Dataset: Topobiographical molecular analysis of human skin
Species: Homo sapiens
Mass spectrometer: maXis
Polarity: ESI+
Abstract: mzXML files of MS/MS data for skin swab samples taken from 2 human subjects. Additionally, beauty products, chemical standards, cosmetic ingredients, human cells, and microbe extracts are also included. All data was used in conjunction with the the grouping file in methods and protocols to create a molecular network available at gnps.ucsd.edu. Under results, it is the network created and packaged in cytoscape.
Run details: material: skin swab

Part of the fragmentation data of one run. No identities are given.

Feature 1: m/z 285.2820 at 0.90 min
strong (>30%): 97.0644 103.0737 111.1159 117.0910 119.0872 135.1138 153.1279 173.1548 177.1621 187.1640 224.9929 257.2477 265.2534 283.1072

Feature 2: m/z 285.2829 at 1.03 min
strong (>30%): 101.0576 103.0735 117.0908 121.0998 149.1333 151.1492 163.1316 173.1540 201.1845 215.2025 229.2112 243.2331 247.2378 283.1286

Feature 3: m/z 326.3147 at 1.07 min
strong (>30%): 285.2770
medium (5-30%): 95.0838 109.0997 111.0769 124.1143 191.1781 201.1826 267.2642 268.2678 286.2805 287.2912 303.2847 304.2926 324.1436

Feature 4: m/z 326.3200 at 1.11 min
strong (>30%): 285.2768
medium (5-30%): 103.0760 109.0999 127.0908 127.1446 165.1625 192.8761 216.2010 247.2457 267.2698 268.2740 286.2810 293.0446 303.2874

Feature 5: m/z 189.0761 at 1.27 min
strong (>30%): 144.0805 146.0588
medium (5-30%): 115.0537 116.0565 118.0645 119.0679 142.0623 143.0714 145.0835 147.0616 170.0577
weak (<5%): 91.0535 117.0582 163.9348

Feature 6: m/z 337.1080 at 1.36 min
strong (>30%): 337.1035
medium (5-30%): 120.0807 150.0561 156.9678 166.0853 174.9882 183.0990 299.1614
weak (<5%): 179.0299 202.0700 225.0047 295.9582 308.0504 335.1886

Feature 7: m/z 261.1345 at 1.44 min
strong (>30%): 130.0485 132.0986 244.1213
medium (5-30%): 97.9911 104.0775 143.1084 143.9901 144.0818 146.9935 162.0043 198.1146 200.1697 239.0399 242.1608

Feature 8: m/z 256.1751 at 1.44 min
strong (>30%): 103.0752 167.1435 239.1436
medium (5-30%): 109.0979 112.0792 118.0826 135.1167 141.0882 159.1349 215.0230 236.9451 237.2199 240.1523 254.1141

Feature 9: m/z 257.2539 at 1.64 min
strong (>30%): 95.0874 103.0779 129.0897 149.1339 159.1394 181.1607 213.9221 239.1497
medium (5-30%): 101.0634 105.0301 181.9977 201.1839 202.0984 255.1232

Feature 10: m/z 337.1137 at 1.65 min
strong (>30%): 98.9776 100.0764 105.0310 106.0400 120.0764 162.0550 179.0194 181.0803 184.0985 229.0910

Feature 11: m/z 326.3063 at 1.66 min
strong (>30%): 285.2779
medium (5-30%): 83.0582 97.1035 117.0897 123.1177 125.0959 230.2299 249.2644 265.2404 267.2635 286.2809 287.2856 303.2857 304.2925

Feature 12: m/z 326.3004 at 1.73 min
strong (>30%): 285.2768
medium (5-30%): 97.0996 123.1145 131.1094 139.1105 153.1219 195.1719 229.0759 249.2554 267.2638 268.2719 286.2797 303.2884 304.2897

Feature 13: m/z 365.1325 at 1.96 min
strong (>30%): 365.1323
medium (5-30%): 123.0464 129.1001 131.0661 159.0946 164.0604 190.1082 190.1384 243.0944 249.1311 250.0891 281.1867 347.1783 363.2562

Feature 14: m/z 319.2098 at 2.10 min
strong (>30%): 171.0975
medium (5-30%): 172.0993 188.0642
weak (<5%): 129.1002 147.0417 151.0001 151.0368 153.0650 156.0724 163.0283 166.0836 226.0886 244.0734 291.0840

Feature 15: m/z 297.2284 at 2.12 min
strong (>30%): 133.0847 257.2443 283.1762
medium (5-30%): 117.0896 136.0741 149.1162 177.1126 195.1197 239.1449 239.2380 258.2463 272.1165 275.2530 276.2612

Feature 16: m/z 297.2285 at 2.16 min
strong (>30%): 133.0844 149.1161 177.1120 257.2456 283.1741
medium (5-30%): 117.0882 131.1063 167.0689 167.1434 168.0881 195.1228 239.1458 239.2348 258.2513

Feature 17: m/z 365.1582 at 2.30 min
strong (>30%): 167.0678 168.0684
medium (5-30%): 123.0421 124.0409 125.0949 157.1309 165.0526 204.0106 210.9954 225.0285 261.1664 299.0635 340.0765 363.1596

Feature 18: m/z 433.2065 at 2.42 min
strong (>30%): 433.2029
medium (5-30%): 117.0737 143.0504 157.0825 189.0873 214.8745 234.0802 247.0926 247.1333 272.1198 282.0678 289.1336 303.0871 311.1185

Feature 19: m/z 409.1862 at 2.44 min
strong (>30%): 409.1814
medium (5-30%): 106.0268 184.0445 241.1872 250.0684 303.1153 342.0888 344.1954 407.1827
weak (<5%): 268.0757 293.1024 337.1608 363.0405 364.7168

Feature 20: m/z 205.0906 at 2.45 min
strong (>30%): 205.0897
medium (5-30%): 123.0797 148.0537 149.0958 169.0847 187.0978 203.0662
weak (<5%): 114.9708 126.0419 139.0576 163.9461 183.0743 186.9582 189.1273

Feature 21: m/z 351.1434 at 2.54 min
strong (>30%): 351.1385
medium (5-30%): 195.0553 251.0619 251.0839 349.1617
weak (<5%): 109.1021 120.0786 130.0621 176.0762 184.0500 205.1140 275.0828 316.1429 331.1028

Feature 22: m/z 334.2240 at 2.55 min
strong (>30%): 215.1266 334.2201
medium (5-30%): 106.0318 108.0931 110.9749 149.0610 150.0624 168.0908 216.1274 217.1410 250.0694 291.1724 303.0877 307.0743

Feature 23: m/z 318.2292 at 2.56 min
strong (>30%): 199.1309 318.2287
medium (5-30%): 200.1328 299.1318
weak (<5%): 109.0999 127.1132 137.0592 150.0599 181.0761 185.1330 187.1033 225.1449 237.1378 250.0735

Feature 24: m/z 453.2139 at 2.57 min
strong (>30%): 453.2091
weak (<5%): 108.9982 129.1002 137.0602 201.0989 242.0864 265.0104 274.0909 293.0240 317.1995 327.1170 339.1313 425.8443 445.2198

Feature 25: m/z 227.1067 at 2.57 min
strong (>30%): 124.9904 132.0673 139.0528 145.0188 183.0762 186.9511 189.0407 205.0968 207.1233 208.2264 209.1483 211.0952 225.1069 225.1538

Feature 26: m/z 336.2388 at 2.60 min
strong (>30%): 217.1436 336.2351
medium (5-30%): 97.0663 134.0994 159.0872 165.0220 186.0621 189.0791 199.1307 208.0659 215.9804 268.0226 308.1413 318.2262

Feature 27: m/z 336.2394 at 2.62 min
strong (>30%): 217.1419 336.2362
medium (5-30%): 109.1006 112.0792 122.9716 139.1091 142.0865 158.9719 165.0884 173.1181 199.1295 200.1416 218.1489 298.1101

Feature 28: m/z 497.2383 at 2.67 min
strong (>30%): 497.2351
medium (5-30%): 170.0633 204.1528 251.1721 253.1010 265.1394 267.1571 268.1659 271.0765 283.1507 297.1603 319.0695 329.1557 391.1118

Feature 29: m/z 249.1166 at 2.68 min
strong (>30%): 249.1133
medium (5-30%): 131.0805 138.9975 142.0724 157.0501 172.0838 205.0881 217.1439 233.0663
weak (<5%): 155.0632 161.0619 196.2010 213.1091 227.1003

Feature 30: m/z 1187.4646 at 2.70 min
strong (>30%): 249.1089 605.2177
medium (5-30%): 250.1151 267.1202 600.2530 601.2665 602.2242 606.2247 607.2222
weak (<5%): 249.1488 421.2128 605.1380 621.1833 739.0250

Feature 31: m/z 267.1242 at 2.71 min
strong (>30%): 249.1114
medium (5-30%): 115.0522 128.0596 187.0739 189.0889 219.0979 250.1129
weak (<5%): 141.0694 169.0731 204.0773 205.0799 237.1082 251.1158 265.1390

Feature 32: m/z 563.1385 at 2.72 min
strong (>30%): 133.0866 305.1552 543.2997 544.3046 560.3229 561.3185 563.1317
medium (5-30%): 115.0070 177.1092 181.0580 261.1361 348.9517 349.1283 523.3282

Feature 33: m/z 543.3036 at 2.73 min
strong (>30%): 543.3013
medium (5-30%): 125.0528 133.0874 147.0746 155.0725 167.0706 181.0486 199.0923 217.1068 236.0860 288.1548 305.1609 456.2571 499.2662

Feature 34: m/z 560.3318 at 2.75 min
strong (>30%): 543.3018 544.3060 560.3276
medium (5-30%): 125.0634 133.0883 177.1110 195.1230 221.1339 261.1312 287.1472 349.1840 437.2249 455.2421 545.3056

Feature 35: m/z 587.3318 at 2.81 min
strong (>30%): 587.3270
medium (5-30%): 133.0848 155.0710 177.1119 221.1448 239.1416 243.1159 283.1738 287.1336 305.1613 319.1229 349.1812 375.1989 585.2956

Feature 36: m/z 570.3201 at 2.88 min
strong (>30%): 361.1546 570.3174
medium (5-30%): 159.0771 174.0741 189.0956 195.0746 204.0958 211.1543 219.1006 269.1009 356.1111 362.1544 522.6230 548.9957

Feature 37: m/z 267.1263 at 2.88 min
strong (>30%): 249.1089 265.1410
medium (5-30%): 99.0428 115.0503 116.0619 131.0472 134.0938 144.0545 161.1070 187.0749 189.0864 250.1120 250.1524 267.1233

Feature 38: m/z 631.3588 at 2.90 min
strong (>30%): 631.3544
medium (5-30%): 99.0415 107.0485 111.0417 133.0839 155.0664 173.0791 181.0472 261.1310 287.1474 305.1602 349.1801 393.2179 543.2944

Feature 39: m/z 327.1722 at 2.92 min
strong (>30%): 163.1318
medium (5-30%): 107.0692 164.1353
weak (<5%): 267.2667 285.2766

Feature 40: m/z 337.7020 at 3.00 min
strong (>30%): 329.1852
medium (5-30%): 133.0853 188.0979 219.1163 221.1393 230.1363 232.1256 254.1389 277.0956 318.1914 318.6990 327.2106 329.6868 336.1926

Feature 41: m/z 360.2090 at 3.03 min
strong (>30%): 133.0841 163.0747 177.1104 197.1064 219.1219 241.1350 263.1476 360.2047
medium (5-30%): 105.0316 175.0949 221.1326 285.1562 307.1786 338.1888

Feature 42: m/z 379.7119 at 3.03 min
strong (>30%): 360.2050 371.1960 371.6952
medium (5-30%): 133.0838 208.1002 230.1114 263.1429 274.1419 331.1746 347.1678 360.7090 368.7176 369.2178 372.2011

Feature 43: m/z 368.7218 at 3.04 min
strong (>30%): 236.1369 360.2058 360.7090 367.2035
medium (5-30%): 133.0846 218.1282 241.1371 252.1258 263.1470 285.1571 338.1920 349.1838 367.1691 368.7231

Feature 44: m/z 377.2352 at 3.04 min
strong (>30%): 360.2051 368.7184 371.1943 371.6999
medium (5-30%): 133.0868 177.0892 221.1181 248.1358 252.1254 274.1342 360.7046 361.2073 369.2211 375.1765

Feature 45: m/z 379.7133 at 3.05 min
strong (>30%): 248.1380 371.1978
medium (5-30%): 230.1122 249.1433 274.1404 303.1430 360.2088 360.7027 368.7160 369.2245 371.6961 377.7289
weak (<5%): 218.1379 275.0464

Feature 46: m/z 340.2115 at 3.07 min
strong (>30%): 133.0854 155.0991 163.0731 177.1116 199.1221 221.1386 340.2082
medium (5-30%): 124.0806 168.1035 181.0475 243.1489 265.1626 318.1972 338.1042

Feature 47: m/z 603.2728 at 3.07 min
strong (>30%): 227.0578 245.0675 415.1627
medium (5-30%): 209.0471 210.0481 246.0720 263.0772 265.1374 416.1668 417.1698 433.1743
weak (<5%): 130.0937 205.0787 228.0601

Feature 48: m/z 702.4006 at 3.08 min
strong (>30%): 702.3918
medium (5-30%): 211.0531 263.0833 293.1362 311.1918 331.1675 337.1204 343.1079 364.1927 441.1848 512.0728 513.2261 515.2070 571.3221

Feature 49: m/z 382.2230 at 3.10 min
strong (>30%): 111.0435 133.0833 177.1115 241.1335 263.1475 285.1546 382.2190
medium (5-30%): 175.0906 195.1196 197.1108 219.1216 294.1632 349.1806 351.1929

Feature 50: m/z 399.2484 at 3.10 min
strong (>30%): 382.2186 390.7310 393.2101 393.7131
medium (5-30%): 133.0834 185.1116 230.1120 252.1236 318.1655 382.7184 383.1450 391.2338 394.2049 399.2452

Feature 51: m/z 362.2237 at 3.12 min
strong (>30%): 102.0677 133.0847 155.0981 163.0745 177.1096 199.1230 221.1390 243.1511 265.1646 362.2206
medium (5-30%): 105.0319 134.0862 195.1239 309.1847

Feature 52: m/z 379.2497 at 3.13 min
strong (>30%): 362.2194 362.7253 370.7339 371.2350 373.2107 373.7191
medium (5-30%): 133.0839 177.1110 221.1365 225.1062 232.1270 243.1449 309.1938 363.2312

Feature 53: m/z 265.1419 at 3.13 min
strong (>30%): 265.1400
medium (5-30%): 109.1020 119.0893 121.0982 163.0410 185.0520 191.0278 205.0884 209.1150 211.1487 231.1389 246.1029 249.1493 263.1273

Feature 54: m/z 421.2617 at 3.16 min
strong (>30%): 404.2309 412.7436 413.2454 415.2224
medium (5-30%): 122.0626 133.0844 155.0693 230.1173 263.1454 285.1649 404.7318 413.7525 415.7230 421.2573

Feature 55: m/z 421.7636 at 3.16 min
strong (>30%): 404.2295 412.7440 413.2503 415.2221 415.7233
medium (5-30%): 133.0842 205.0882 263.1430 404.7318 413.7503 414.2543 416.2257 416.7199 421.7588

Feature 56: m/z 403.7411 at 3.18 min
strong (>30%): 392.7469 393.2492 395.2241 395.7284
medium (5-30%): 133.0835 166.0862 210.1162 276.1515 384.2346 384.7375 385.2373 393.2167 401.2621 403.7386

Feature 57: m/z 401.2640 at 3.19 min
strong (>30%): 133.0845 210.1161 254.1426 384.2358 392.7484 393.2505 395.2239 395.7291
medium (5-30%): 177.1141 188.0981 276.1570 384.7325 393.2052 401.2654

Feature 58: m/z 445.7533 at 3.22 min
strong (>30%): 437.2358 437.7388 445.7488
medium (5-30%): 177.1144 296.1506 393.2131 426.2447 426.7399 434.7573 435.2589 435.7617 438.2414 443.2707 443.7766

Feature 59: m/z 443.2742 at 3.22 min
strong (>30%): 426.2468 434.7586 437.2348 437.7372 443.2708
medium (5-30%): 133.0851 155.0688 177.1096 263.1440 415.2196 426.7459 435.2581 435.7607 438.2429

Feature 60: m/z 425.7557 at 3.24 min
strong (>30%): 414.7614 415.2630 417.2399
medium (5-30%): 133.0828 144.0794 276.1603 391.1974 406.2479 406.7547 415.2264 415.7140 417.7413 418.2385 423.7741
